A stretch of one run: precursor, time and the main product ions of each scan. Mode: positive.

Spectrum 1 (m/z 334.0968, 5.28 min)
105.0335:14 149.0599:100 150.0633:11 179.0018:2 197.0136:5 215.0229:5 334.0972:31

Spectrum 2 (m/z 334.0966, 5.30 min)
105.0336:14 149.0600:100 150.0629:14 179.0018:3 197.0129:3 215.0230:4 334.0967:31

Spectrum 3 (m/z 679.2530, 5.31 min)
334.0963:3 337.1053:53 338.1086:11 365.1360:100 365.2307:4 366.1398:15 367.1522:3

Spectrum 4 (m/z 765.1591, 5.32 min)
136.9327:8 149.0609:23 151.0648:13 224.9815:8 311.2596:7 315.1192:6 346.9892:10 347.0154:10 450.9875:8 451.0489:100 451.5501:9 452.0598:22 469.0592:43 470.0614:10 471.0587:10 566.2462:7 669.3219:12 762.5129:8

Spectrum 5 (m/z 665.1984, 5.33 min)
149.0596:5 179.0618:4 257.0549:4 304.1172:7 337.1042:100 337.2037:16 338.1075:18 339.2557:5 344.2377:4 351.1349:5 351.2182:5 353.0716:17 355.2206:16 373.2241:24 374.2295:6 391.2359:16 456.6820:4 527.7351:4

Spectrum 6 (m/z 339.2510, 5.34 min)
337.1049:100 339.2501:16

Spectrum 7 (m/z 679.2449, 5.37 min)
337.1034:55 338.1091:12 339.1193:3 365.1357:100 365.2332:2 366.1409:28 367.1416:6 677.4541:4

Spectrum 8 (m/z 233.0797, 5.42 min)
98.0641:7 115.0082:7 137.0688:9 160.0572:6 169.0648:9 187.0423:11 197.0220:11 207.0558:7 209.0670:10 218.0649:9 233.0778:100

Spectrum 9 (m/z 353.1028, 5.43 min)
142.0837:4 147.0869:5 149.0602:6 178.1534:4 195.1173:4 197.0542:5 229.0736:8 230.2037:5 233.0388:7 233.0806:100 234.0812:28 255.0097:5 326.8896:5 350.2317:5 350.7365:5 351.1018:6 351.2195:13 353.0987:63

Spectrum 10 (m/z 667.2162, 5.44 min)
233.0804:9 247.0840:3 337.1046:100 337.2325:13 338.1060:18 338.2372:4 339.1070:3 339.2511:4 353.1016:9 353.2208:3 373.2274:7 664.3450:4 665.3568:3

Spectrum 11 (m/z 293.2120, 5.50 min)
95.0834:8 111.1187:7 127.1106:8 137.0922:7 149.0607:10 149.0891:12 151.1144:44 167.1415:8 170.9446:7 198.1186:9 217.1352:10 234.1947:9 245.0706:9 252.0792:9 275.1516:10 275.2032:22 277.2146:11 293.2130:100

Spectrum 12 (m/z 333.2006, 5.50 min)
97.1007:7 106.0355:3 149.0587:100 150.0618:9 155.1407:4 157.0785:3 158.9275:3 161.1367:5 163.8749:4 195.1367:6 215.0244:5 241.2755:3 279.2354:5 305.2100:3 311.1495:4 313.1708:4 315.2365:4 333.2013:13

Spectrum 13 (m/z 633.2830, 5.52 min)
177.1106:10 189.0625:10 190.9617:12 281.2359:10 297.2472:9 315.2509:18 319.1902:11 337.1066:25 337.2299:15 353.2027:9 371.2135:10 409.1970:11 410.3605:11 417.0833:10 427.2318:12 582.2407:9 583.1692:9 633.2802:100

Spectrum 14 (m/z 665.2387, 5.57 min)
136.1751:10 147.0622:9 229.0749:8 246.1428:8 269.8779:11 337.1030:61 340.2845:8 351.1231:100 352.1186:20 353.1223:10 354.0880:9 365.1399:10 366.1479:9 371.1967:10 463.2594:9 626.5281:10 663.3083:11 663.4395:9

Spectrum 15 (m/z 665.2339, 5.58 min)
148.1193:5 201.1649:5 272.9755:5 321.2402:6 335.2158:6 337.1057:63 338.1039:5 351.1212:100 351.1768:10 352.1230:33 354.1519:6 369.1957:7 425.2432:6 445.2548:10 485.1840:5 490.7717:6 663.3394:6 663.4525:6

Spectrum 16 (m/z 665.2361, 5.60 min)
84.8902:4 137.0564:3 147.1200:3 163.0763:4 173.1007:4 195.0804:4 251.1670:3 260.0128:4 336.9318:4 337.1066:100 338.1089:17 349.1995:5 351.0669:6 351.1209:91 352.1243:28 353.1274:15 663.3657:3 663.4397:4

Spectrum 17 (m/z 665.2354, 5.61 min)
210.8361:5 276.8610:4 316.8524:5 337.0630:8 337.1075:100 338.1082:24 339.1107:6 349.1933:5 351.0478:6 351.1187:91 352.1206:18 353.1245:6 353.1705:5 366.1610:6 432.0397:5 466.5580:5 662.4128:5 663.4179:8

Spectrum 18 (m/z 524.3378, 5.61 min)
81.0348:7 93.9055:6 97.1012:4 125.0923:5 133.0835:5 133.1076:5 161.1083:6 162.1035:6 167.0689:5 177.1327:4 242.2646:4 271.0885:6 405.2982:4 419.1277:7 476.9596:7 489.4988:6 521.3380:7 524.3361:100

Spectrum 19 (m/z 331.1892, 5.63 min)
95.0878:3 105.0289:3 147.1176:4 149.0598:100 150.0640:10 151.0662:3 156.0605:3 171.0190:4 205.1300:3 206.1444:3 207.1126:4 209.1496:3 288.9556:4 289.2404:3 315.1124:3 321.6844:3 329.1185:3 331.1877:52

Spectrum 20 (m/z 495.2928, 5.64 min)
88.0424:11 147.0457:15 155.0125:10 184.0731:100 184.1299:15 209.1584:12 212.8547:10 257.0782:14 276.7460:10 280.8723:10 308.1145:10 313.2343:10 313.2767:21 337.1104:16 393.2430:16 426.4413:11 434.1913:10 493.3179:11

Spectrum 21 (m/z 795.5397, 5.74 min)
117.0855:6 164.9349:7 337.1001:12 337.2372:8 353.7879:8 363.1568:8 372.1989:7 374.9286:6 395.7449:7 412.6611:9 419.2089:6 423.1866:6 474.9516:8 481.2844:11 525.3192:5 532.1823:8 791.4641:8 795.5484:100

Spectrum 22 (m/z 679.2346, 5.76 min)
153.1352:4 164.9319:3 184.0659:4 203.0504:3 215.1735:4 232.9969:3 272.1172:3 313.2167:4 337.1068:51 338.1062:11 365.1354:100 366.1381:17 407.1777:4 487.1556:5 543.3197:4 641.3702:4 677.3856:5 677.4368:3

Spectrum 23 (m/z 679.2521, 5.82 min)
337.1053:100 338.1077:22 339.1103:3 365.1368:68 366.1405:16 367.1456:2

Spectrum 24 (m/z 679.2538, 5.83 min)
337.1053:100 338.1083:22 339.1064:4 365.1363:71 366.1381:16 676.4062:2

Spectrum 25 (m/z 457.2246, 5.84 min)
105.0328:22 142.9498:40 149.0569:32 211.1231:28 217.1947:37 239.0748:27 247.1326:59 261.1470:23 265.1418:30 279.2353:43 291.1605:100 325.7215:25 336.1955:24 337.1023:27 342.1693:23 401.8549:23 455.3360:47 457.2189:43

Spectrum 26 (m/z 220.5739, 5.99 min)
99.0817:8 105.0340:100 131.0862:8 160.9859:10 163.0773:17 175.9847:6 178.9989:8 183.0367:7 190.1321:7 190.9636:8 197.0120:17 197.1901:10 200.0597:6 209.0452:8 209.2157:7 213.1388:6 215.0244:22 218.0648:10

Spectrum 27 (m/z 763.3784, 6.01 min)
146.9823:5 203.0507:4 215.0307:6 321.1436:21 337.2090:5 365.1362:46 366.1380:6 400.1048:4 417.0819:4 419.1859:32 420.1792:8 421.2323:100 422.2393:27 423.2501:6 435.0913:9 436.0918:7 437.0815:15 723.2646:6

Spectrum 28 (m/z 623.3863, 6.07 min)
89.0582:26 133.0859:36 134.0928:29 166.0924:28 177.1136:46 210.1134:25 221.1401:26 321.2416:100 322.2413:46 337.1042:66 353.2142:30 355.2339:29 365.1316:31 366.1539:27 621.3283:26 621.3945:37 621.4424:40 623.3863:76

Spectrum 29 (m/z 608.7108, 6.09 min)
85.1014:17 89.0577:55 133.0854:61 144.0748:38 166.0884:18 177.1118:56 188.1009:21 210.1207:17 323.8437:19 337.1075:29 407.2080:21 495.2490:22 601.0317:20 602.7029:34 605.4211:100 606.3666:26 606.4266:41 608.7064:63

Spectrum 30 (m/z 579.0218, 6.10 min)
85.0996:23 89.0600:36 133.0842:37 165.0940:17 177.1126:43 188.1057:16 210.1116:19 232.1250:22 265.1687:22 291.2242:20 333.2131:16 391.2065:22 435.2290:16 572.3555:20 573.3489:35 576.3313:22 577.3309:34 579.0223:100

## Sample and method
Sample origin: Homo sapiens
Mass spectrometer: maXis
Material: feces
Data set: Danone fermentation study
Accession: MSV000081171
